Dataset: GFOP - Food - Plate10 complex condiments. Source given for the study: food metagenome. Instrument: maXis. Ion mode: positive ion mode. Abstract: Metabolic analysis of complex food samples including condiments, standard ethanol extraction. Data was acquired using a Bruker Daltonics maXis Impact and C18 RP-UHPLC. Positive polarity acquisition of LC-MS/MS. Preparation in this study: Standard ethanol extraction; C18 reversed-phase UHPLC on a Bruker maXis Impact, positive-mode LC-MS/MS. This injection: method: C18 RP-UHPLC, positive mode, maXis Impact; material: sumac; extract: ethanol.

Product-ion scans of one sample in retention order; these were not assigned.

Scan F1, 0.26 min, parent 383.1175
Very strong: 203.0526. Strong: 200.9757. Medium: 251.0150 204.0584 178.9938 158.9639.

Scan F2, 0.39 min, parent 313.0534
Very strong: 313.0541 153.0193. Strong: 157.0101. Medium: 311.0737 178.9951 171.0277 165.0541 164.0624 136.0632 127.0424 86.0960.

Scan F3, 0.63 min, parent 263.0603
Very strong: 154.0198 140.0051 114.0075. Strong: 208.9971 190.9864 182.0336 177.0083 172.9752 168.0191 158.9965 128.0235 126.0075 117.0022 105.0030 100.0108. Medium: 237.0278 227.0081 219.0185 202.0509 195.0185 174.0544 163.0043 149.0093 146.9968 145.0183 144.9840 142.0011 130.9994 128.9880 127.0160 126.9718 119.0189 110.9769 100.9928 95.9977 91.0055.

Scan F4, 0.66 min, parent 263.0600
Very strong: 140.0051 114.0078. Strong: 208.9977 190.9863 182.0349 177.0088 168.0188 154.0193 128.0232 126.0084 105.0030 100.0105. Medium: 237.0282 227.0063 219.0165 202.0495 191.0335 172.9763 165.0068 163.0049 158.9967 149.0109 148.9757 146.9978 144.9835 142.0011 131.0011 128.9866 127.0145 123.0125 119.0033 118.0113 117.0030 104.0134 95.9973 91.0053.

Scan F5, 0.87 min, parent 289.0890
Very strong: 153.0187. Strong: 289.0900. Medium: 245.0458 202.0591 201.0580 154.0238 143.0334 135.0458 127.0383 116.0589 97.0272.

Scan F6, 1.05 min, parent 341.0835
Very strong: 153.0187. Strong: 185.0401 163.0362 127.0385. Medium: 341.0798 182.0449 181.0510 164.0445 163.0592 158.0818 154.0233 145.0515 143.0342 117.0940 84.0457.

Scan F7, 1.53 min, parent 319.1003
Very strong: 153.0177. Strong: 127.0393 117.0559. Medium: 317.1193 145.0493 143.0342 139.0402 99.0098 89.0244 71.0140.

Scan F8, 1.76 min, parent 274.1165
Very strong: 215.0792 169.0748. Strong: 184.0733 156.0786. Medium: 216.0837 195.0287 174.9662 170.0807 165.0194 157.0823 153.0191 146.0590 118.0676 108.0449 70.0662.

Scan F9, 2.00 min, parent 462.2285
Very strong: 265.1422 153.0178. Strong: 247.1287. Medium: 359.9504 358.9403 273.0364 266.1407 259.0602 248.1333 242.9563 231.1091 230.1239 229.1228 224.9465 217.1194 211.1114 205.1210 203.1067 201.1293 189.1311 189.0942 188.1130 187.1108 175.1097 175.0763 173.1343 165.0890 165.0575 161.0972 159.1158 159.0764 158.0715 145.1014 139.0733 135.0762 95.0468.

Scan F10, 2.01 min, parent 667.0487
Very strong: 622.0225. Strong: 623.0262 345.0189 153.0177. Medium: 540.0014 154.0224.

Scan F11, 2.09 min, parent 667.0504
Very strong: 622.0210. Strong: 345.0201 153.0178. Medium: 623.0237 539.9976 347.1268 154.0197.

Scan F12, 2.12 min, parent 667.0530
Very strong: 622.0219. Strong: 623.0224 345.0183 153.0169. Medium: 347.1284 346.0200.

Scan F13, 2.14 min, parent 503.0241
Very strong: 153.0177. Medium: 397.0042 378.9919 360.9833 244.9950 226.9809 208.9750 154.0217.

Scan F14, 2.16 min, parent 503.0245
Very strong: 153.0177. Strong: 226.9841. Medium: 397.0003 381.1085 360.9799 342.9729 244.9949 185.0411 154.0204.

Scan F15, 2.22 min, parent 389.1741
Very strong: 389.1748. Strong: 153.0187 147.0427. Medium: 226.9812. Weak: 244.9955.

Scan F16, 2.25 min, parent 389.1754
Very strong: 389.1762. Medium: 244.9954 153.0190 147.0449.

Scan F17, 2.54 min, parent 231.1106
Very strong: 158.0950. Strong: 168.0781 156.0790 154.0642 143.0713 130.0641. Medium: 188.0738 170.0915 169.0813 159.0990 157.0871 155.0699 146.0601 144.0786 118.0638.

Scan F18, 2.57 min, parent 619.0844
Very strong: 539.9980 153.0169. Strong: 558.0072 477.9836 475.9867 455.9829 393.9661. Medium: 541.0051 415.9665 413.9724 353.9507 351.9533 331.9496 303.1028 289.9425 154.0205.

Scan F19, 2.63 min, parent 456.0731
Very strong: 153.0171. Medium: 154.0229 99.0432.

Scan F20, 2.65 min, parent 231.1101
Very strong: 158.0947. Strong: 168.0794 143.0719 130.0640. Medium: 169.0839 167.0714 159.0975 157.0857 156.0809 154.0639 146.0589 144.0777 118.0636.

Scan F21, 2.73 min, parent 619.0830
Very strong: 153.0168. Strong: 539.9976. Medium: 558.0077 477.9814 475.9866 455.9800 415.9674 413.9706 393.9643 331.9492 154.0199.

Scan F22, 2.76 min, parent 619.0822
Very strong: 153.0167. Strong: 539.9962. Medium: 558.0062 477.9823 475.9847 455.9790 413.9706 393.9639 154.0202.

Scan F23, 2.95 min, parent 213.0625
Very strong: 185.0681. Strong: 167.0581 140.0464. Medium: 186.0691.

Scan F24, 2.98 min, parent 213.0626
Very strong: 185.0687. Strong: 167.0583 140.0462.

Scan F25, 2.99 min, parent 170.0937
Very strong: 168.0760 154.0615 115.0523. Strong: 167.0686 156.0755 155.0686 143.0749 142.0675 128.0621. Medium: 130.0615.

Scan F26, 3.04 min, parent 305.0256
Very strong: 153.0167. Medium: 241.1015 213.0505 204.0466 184.0021 173.0680 158.0557 148.0526 137.0566 137.0241 127.0339 125.0236 124.0842 123.0754 120.0425 99.0067.

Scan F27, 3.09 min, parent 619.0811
Very strong: 153.0161. Strong: 539.9957. Medium: 558.0068 477.9804 475.9852 154.0190.

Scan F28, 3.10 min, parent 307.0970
Very strong: 153.0161. Strong: 158.0586. Medium: 174.0532 173.0680 143.0322 137.0586 130.0641 127.0384 117.0547.

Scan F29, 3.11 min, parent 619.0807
Very strong: 153.0164. Medium: 558.0070 539.9958 477.9813 154.0196.

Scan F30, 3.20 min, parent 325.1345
Very strong: 191.0785. Strong: 153.0187. Medium: 307.1236 208.0264 192.0810 182.0462 175.0821 173.0689 147.0897 145.0739.

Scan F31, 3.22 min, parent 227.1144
Very strong: 199.0846 198.0882 181.0734. Strong: 170.0939 156.0785 154.0632. Medium: 200.0875 182.0756 168.0779 155.0650 144.0787 129.0673.

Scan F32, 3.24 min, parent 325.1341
Very strong: 191.0782. Strong: 153.0169. Medium: 325.1335 323.0938 307.1273 215.0703 208.0262 207.0271 192.0825 182.0481 175.0862 173.0683 147.0890 147.0446 145.0712 126.0514.

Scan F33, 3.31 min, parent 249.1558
Very strong: 207.0249. Strong: 249.1566 179.0318 151.0365 136.0600. Medium: 221.0418 208.0281 203.0301 193.0498 165.0544 147.0413 137.0614 133.0256 123.0533 119.0471 105.0329 91.0530.

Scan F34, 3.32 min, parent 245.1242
Very strong: 197.1044 182.0945 170.0933 168.0783. Strong: 228.1015 216.0972 183.0954 172.1090 171.1006 169.0829 167.0683 157.0862 156.0774 144.0796 136.0604 130.0614. Medium: 243.1108 210.0875 207.0260 198.1095 186.0902 184.1093 179.0320 173.1168 170.0575 158.0910 151.0388 147.0418 146.0557 142.0667 132.0787 131.0770 129.0672 118.0620.

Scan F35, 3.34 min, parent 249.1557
Very strong: 207.0253. Strong: 249.1553 179.0307 151.0328 147.0435 136.0597. Medium: 231.1507 208.0241 175.1213 137.0577 133.0271 123.0514.

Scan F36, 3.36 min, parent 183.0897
Very strong: 183.0892. Strong: 115.0528. Medium: 168.0655 144.0783 142.0635 140.0461. Weak: 181.0714 170.0798 169.0679 167.0602 155.0617 154.0646 145.0820 143.0695 129.0677 125.0195 116.0553 105.0425 95.0484.

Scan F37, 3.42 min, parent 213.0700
Very strong: 195.0892. Medium: 196.0919 185.0706 167.0631 154.0599 142.0652 139.0376 138.0672 123.0431 115.0543.

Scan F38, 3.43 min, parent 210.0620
Very strong: 195.0881 127.0371. Strong: 173.0085 117.0528 114.0051 105.0011 100.0099 99.0059 91.0035 89.0222 71.0126. Medium: 201.0052 196.0910 191.0192 190.9864 185.0675 172.9729 167.0580 165.0041 154.9988 154.0587 146.9929 144.9772 142.0656 139.0380 135.0751 130.9625 129.0441 128.9842 128.0395 128.0215 126.9678 120.0807 100.9906 95.9974 86.9934.

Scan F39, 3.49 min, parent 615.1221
Very strong: 301.0651. Strong: 302.0686. Medium: 153.0159.

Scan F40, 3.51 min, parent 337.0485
Very strong: 153.0165. Strong: 181.0104 122.0539. Medium: 154.0167 143.0312 125.0219 120.0555.
